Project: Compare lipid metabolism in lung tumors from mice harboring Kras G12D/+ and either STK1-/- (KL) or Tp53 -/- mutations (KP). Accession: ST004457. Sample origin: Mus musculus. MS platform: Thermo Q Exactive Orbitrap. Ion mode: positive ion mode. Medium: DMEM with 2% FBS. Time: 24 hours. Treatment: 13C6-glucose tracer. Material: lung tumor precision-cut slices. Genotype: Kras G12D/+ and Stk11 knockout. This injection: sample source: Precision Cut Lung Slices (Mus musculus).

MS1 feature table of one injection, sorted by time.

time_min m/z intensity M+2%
11.56 795.562 1.1e6 -
11.56 1432.182 1.1e6 -
11.56 1498.081 1.0e6 -
11.56 792.552 5.8e6 18
11.56 700.573 3.4e6 -
11.56 1560.099 1.8e6 77
11.56 1494.115 1.6e6 104
11.56 682.561 1.4e6 -
11.56 868.588 1.3e6 -
11.56 1440.082 1.2e6 -
11.56 683.564 1.0e6 -
11.57 833.578 3.2e6 -
11.57 688.581 1.9e6 -
11.57 793.595 1.6e6 -
11.57 520.508 1.4e6 -
11.57 1450.194 8.7e5 -
11.58 729.522 6.2e6 -
11.58 1536.098 2.2e6 -
11.58 882.605 1.6e6 -
11.58 786.571 1.0e6 -
11.59 1436.068 4.4e6 -
11.59 737.640 4.0e6 -
11.59 772.547 2.2e6 -
11.59 1446.181 1.7e6 65
11.59 1434.051 1.5e6 -
11.59 1519.075 1.1e6 -
11.59 1571.107 1.0e6 -
11.59 1502.136 1.0e6 -
11.59 765.583 8.7e5 -
11.60 831.571 5.3e6 -
11.60 865.578 2.2e6 -
11.60 791.590 8.2e5 -
11.61 1447.047 1.2e6 -
11.61 1504.146 8.4e5 -
11.62 670.480 2.4e6 -
11.62 1474.082 1.5e6 -
11.62 697.508 1.2e6 -
11.63 746.559 2.5e6 -
11.63 1445.177 1.5e6 -
11.63 1453.093 1.3e6 -
